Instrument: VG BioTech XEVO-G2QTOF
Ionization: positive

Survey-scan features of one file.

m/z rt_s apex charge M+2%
516.310 422 1.2e3 1 9
199.134 424 1.2e3 - -
181.123 424 5.5e3 - -
349.233 424 1.1e3 - -
163.112 425 1.1e3 - -
291.195 425 1.1e3 - -
158.962 425 1.2e3 - -
291.197 427 1.8e3 - -
225.197 433 1.1e3 - -
325.238 436 1.3e3 - -
242.285 438 1.3e3 - -
277.181 444 1.6e3 - -
518.324 445 1.2e3 - -
158.962 449 1.1e3 - -
291.196 450 4.1e3 1 -
534.321 454 1.7e3 - -
325.238 456 1.2e3 1 -
149.024 458 3.0e3 1 -
177.055 458 1.8e3 - -
265.180 459 3.3e3 - -
247.170 459 1.5e3 - -
233.191 463 6.1e3 1 -
490.294 463 3.1e3 1 -
209.060 467 5.8e3 - -
210.065 467 1.2e3 - -
490.294 475 3.1e3 - -
349.239 477 1.7e3 - -
349.238 486 1.9e3 1 -
325.238 500 1.6e3 - -
233.191 500 1.1e3 - -
275.201 504 1.8e3 - -
293.211 504 1.4e3 - -
293.210 505 1.2e3 - -
293.211 507 1.2e3 - -
353.269 511 3.4e3 - -
261.222 511 1.3e3 - -
261.219 512 1.2e3 - -
476.277 518 1.2e3 - -
519.328 519 2.3e3 - -
518.325 519 7.2e3 - -
519.325 520 1.8e3 - -
353.269 525 2.3e3 - -
275.201 526 9.5e3 1 -
293.212 526 7.8e3 1 5
476.277 528 5.5e3 - -
477.280 529 1.5e3 - -
518.324 530 3.3e4 1 7
452.240 531 1.1e3 - -
492.272 533 1.5e3 1 7
112.018 540 1.2e3 1 -
613.409 545 1.9e3 - -
351.254 547 1.6e3 1 -
277.216 548 3.6e3 - -
351.250 548 1.3e3 - -
337.274 554 1.6e3 - -
478.293 554 2.3e3 - -
521.343 557 2.3e3 - -
478.289 557 1.4e3 - -
520.339 557 6.8e3 - -
478.292 566 7.3e3 - -
479.296 567 2.1e3 1 -
275.200 567 2.1e3 1 -
521.343 569 9.0e3 1 -
520.339 569 2.9e4 - -
326.378 570 1.2e3 - -
452.241 571 1.2e3 - -
313.274 576 1.3e3 - -
331.284 576 1.6e3 - -
233.191 583 1.5e3 - -
496.339 586 3.4e3 1 -
335.257 587 1.4e3 - -
641.440 587 5.7e3 1 12
803.493 588 1.5e3 - -
277.216 592 2.8e3 - -
233.190 593 2.4e3 - -
325.238 593 2.1e3 1 -
215.179 594 1.6e3 - -
331.284 594 1.2e3 1 -
313.278 594 1.1e3 - -
313.274 597 3.4e3 - -
437.286 597 1.6e3 - -
455.296 598 7.8e3 1 -
436.282 598 5.7e3 - -
454.293 598 2.8e4 - -
613.411 598 4.0e3 - -
614.414 599 1.6e3 - -
614.406 600 1.6e3 - -
524.295 600 1.3e3 - -
991.672 600 3.4e3 1 -
478.329 601 1.5e3 - -
949.625 601 1.2e3 - -
496.340 601 1.1e5 1 -
498.346 601 6.5e3 - -
524.301 602 1.4e3 - -
297.147 602 1.1e3 2 -
277.216 605 2.2e3 - -
523.364 611 1.1e3 - -
480.309 611 1.8e3 - -
480.301 611 1.1e3 - -
522.355 612 4.7e3 - -
523.359 612 1.6e3 - -
149.023 617 3.0e3 - -
251.201 627 1.4e3 - -
510.355 630 1.1e3 - -
184.986 633 1.2e3 - -
641.442 633 1.1e3 1 -
111.020 634 3.4e3 - -
139.988 636 1.5e3 - -
112.018 638 1.7e3 - -
261.222 644 4.3e3 - -
243.212 644 1.2e3 - -
353.268 644 4.8e3 1 -
608.259 652 2.0e3 - -
607.256 652 4.8e3 - -
655.278 652 2.3e3 - -
606.248 652 1.6e3 - -
780.556 653 1.2e3 - -
355.275 654 3.5e3 1 -
280.264 654 2.8e3 1 -
245.227 654 1.3e3 1 -
525.405 656 3.8e3 - -
613.411 656 2.2e3 1 40
452.395 656 1.9e3 1 -
651.367 656 1.2e3 - -
363.312 656 2.1e3 - -
407.338 656 1.3e3 - -
408.368 656 2.0e3 - -
319.286 656 1.1e3 - -
591.390 658 1.1e3 1 -
245.226 658 1.2e3 - -
263.238 658 2.6e3 - -
570.459 658 1.3e3 - -
279.094 658 1.3e3 - -
279.233 659 6.3e3 1 -
662.417 659 1.6e3 1 -
599.411 659 6.9e3 - -
547.361 659 1.4e3 - -
600.415 659 5.1e3 1 -
617.418 659 4.5e3 1 10
421.353 659 2.1e3 - -
526.431 659 1.9e3 - -
616.412 659 4.4e3 - -
510.436 659 2.3e3 - -
615.406 659 2.3e3 - -
181.123 659 1.6e3 - -
633.415 659 1.2e3 1 -
300.288 659 1.1e3 - -
466.410 659 3.5e3 1 5
581.402 659 1.3e3 1 25
300.290 660 1.2e3 - -
482.405 660 2.4e3 - -
377.327 660 2.1e3 1 -
459.308 660 2.1e3 - -
465.375 660 1.2e3 - -
465.381 660 1.2e3 - -
422.383 660 2.6e3 - -
503.335 660 2.2e3 - -
459.314 661 2.1e3 1 -
167.085 661 1.5e3 - -
415.284 661 1.4e3 1 -
231.102 661 3.8e3 1 -
401.193 661 1.6e3 - -
263.238 661 1.9e3 1 -
465.373 661 1.1e3 - -
287.165 661 5.0e3 - -
245.227 661 1.1e3 - -
288.169 661 1.1e3 - -
378.264 661 3.2e3 - -
231.139 662 2.7e3 1 -
503.333 662 1.2e3 - -
129.070 662 4.0e3 1 -
407.299 662 5.9e3 - -
383.220 662 2.2e3 1 -
259.170 663 1.9e4 1 3
185.097 663 7.3e3 1 -
361.238 663 2.8e4 1 5
399.194 663 2.9e4 1 12
406.296 663 1.9e4 - -
503.336 663 1.8e3 1 -
482.409 663 1.2e3 - -
377.327 664 1.3e3 1 -
421.354 664 1.2e3 - -
415.281 664 1.1e3 1 -
338.343 664 1.2e3 - -
337.217 666 3.3e3 - -
235.149 667 2.4e3 1 -
400.198 667 2.7e3 - -
263.145 667 1.5e3 - -
375.174 667 2.4e3 1 -
799.441 667 1.1e3 1 16
256.265 668 6.5e3 - -
190.958 668 1.1e3 - -
257.268 668 1.5e3 1 -
205.101 669 1.8e3 - -
621.272 669 1.8e4 1 12
620.264 669 6.1e3 - -
659.228 669 2.3e3 - -
270.280 669 2.3e3 1 -
247.243 670 2.0e3 - -
282.280 671 3.0e4 1 3
265.253 671 3.3e3 1 -
609.273 671 1.5e3 1 -
279.094 672 1.3e3 - -
362.241 672 1.1e3 - -
631.238 673 1.5e3 - -
599.410 673 2.1e3 - -
594.281 674 1.3e4 - -
631.234 674 2.3e3 1 19
593.277 674 2.9e4 - -
592.269 674 6.4e3 - -
595.283 674 3.1e3 1 -
400.195 675 1.1e3 - -
592.261 676 1.4e3 - -
271.275 676 1.1e3 - -
279.094 677 1.2e3 - -
599.412 678 2.2e3 1 -
473.325 680 1.2e3 - -
338.343 680 1.4e3 - -
436.399 680 1.4e3 - -
600.414 684 1.3e3 1 -
599.409 685 2.2e3 - -
607.292 689 3.7e4 1 10
645.249 689 7.3e3 1 -
606.284 690 5.6e3 - -
647.252 690 1.2e3 - -
284.295 691 2.1e3 - -
310.311 691 7.6e3 - -
311.314 692 1.7e3 - -
279.094 692 1.3e3 - -
336.327 693 1.2e3 1 -
188.957 694 1.1e3 - -
429.240 698 2.0e3 1 14
391.284 698 1.1e3 - -
897.588 699 1.2e3 1 -
853.562 700 1.6e3 - -
809.539 701 1.4e3 - -
765.507 701 1.2e3 1 -
279.094 701 1.3e3 - -
765.516 702 1.3e3 - -
785.461 704 1.2e3 - -
279.093 705 1.1e3 - -
361.237 716 1.1e3 - -
338.342 718 4.3e4 1 4
321.315 718 3.6e3 1 -
361.234 722 1.1e3 - -
361.237 722 1.1e3 - -
279.095 724 1.1e3 - -
610.185 724 1.2e3 - -
279.093 725 1.5e3 - -
610.176 725 1.2e3 1 -
361.237 728 1.2e3 - -
361.237 730 1.3e3 - -
147.931 731 1.1e3 - -
406.295 735 2.6e3 - -
190.957 735 1.1e3 - -
361.235 738 1.1e3 1 -
361.238 740 1.2e3 - -
279.094 742 1.3e3 - -
399.187 742 1.3e3 - -
361.238 744 1.1e3 - -
361.237 747 1.3e3 - -
279.094 752 1.3e3 - -
102.128 753 1.9e3 - -
361.239 754 1.2e3 - -
366.372 754 1.7e3 - -
399.191 754 1.4e3 - -
144.982 755 8.9e3 1 51
232.014 755 1.1e3 - -
406.295 760 3.1e3 1 -
279.094 760 1.2e3 - -
553.385 762 1.1e3 - -
400.197 764 1.1e3 1 -
399.194 765 4.4e3 - -
284.912 766 1.9e3 - -
103.956 766 1.3e3 - -
184.986 766 6.6e4 1 42
111.020 766 4.6e4 - -
139.988 766 4.0e4 - -
140.996 766 2.6e4 - -
112.018 766 2.0e4 - -
141.984 766 1.7e4 - -
143.959 766 1.2e4 1 42
142.991 766 1.1e4 1 -
90.508 766 8.4e3 - -
188.979 766 4.3e3 1 18
99.969 766 4.1e3 - -
113.017 766 3.4e3 - -
112.519 766 3.3e3 - -
125.972 766 2.9e3 - -
98.962 766 2.6e3 - -
131.534 766 1.8e3 - -
101.965 766 1.6e3 - -
127.968 766 1.1e3 - -
111.521 766 6.0e3 - -
91.506 766 3.7e3 - -
143.983 766 2.5e3 - -
381.080 766 2.1e3 1 -
302.899 766 2.1e3 - -
234.022 766 1.9e3 - -
365.102 766 1.8e3 - -
217.997 766 1.2e3 - -
196.064 766 6.3e3 1 -
116.071 766 2.6e3 - -
445.049 766 1.6e3 - -
365.105 766 1.5e3 - -
223.989 766 5.6e3 1 7
137.965 766 1.9e3 - -
343.922 766 1.1e3 - -
524.372 766 3.5e3 1 -
780.553 766 1.7e3 1 30
182.962 766 3.7e3 - -
313.910 766 1.2e3 - -
178.991 766 2.3e3 - -
291.890 767 2.1e3 - -
293.885 767 1.6e3 - -
130.050 767 1.5e3 - -
181.991 767 1.3e3 - -
158.987 767 1.1e3 - -
156.991 767 2.7e3 - -
195.994 767 1.5e3 - -
115.965 767 1.2e3 - -
186.958 768 1.3e3 - -
182.985 771 4.3e3 - -
113.964 771 1.2e3 - -
254.915 773 2.6e3 - -
253.908 773 1.4e3 - -
354.839 773 1.2e3 - -
258.887 774 2.6e3 - -
282.911 774 3.5e3 - -
213.889 774 1.3e3 - -
241.884 775 4.5e3 1 -
165.983 775 1.2e3 1 -
89.507 776 1.4e3 - -
110.020 777 3.5e3 - -
199.988 777 1.5e3 - -
154.990 777 4.1e3 - -
159.964 778 1.3e3 - -
258.892 778 1.1e3 - -
171.993 780 2.6e3 - -
169.977 780 3.5e3 - -
96.961 780 1.3e3 - -
182.985 780 6.9e3 - -
158.961 781 1.2e4 1 2
130.966 781 4.9e3 - -
113.964 781 3.2e3 - -
111.985 782 1.1e3 - -
186.956 782 5.1e3 - -
128.951 783 3.3e3 - -
97.969 789 1.1e3 - -
141.959 798 6.8e3 - -
135.945 835 1.3e3 - -
163.940 840 1.1e3 - -
186.956 851 1.4e3 - -
163.941 857 1.2e3 - -
186.957 860 1.5e3 - -
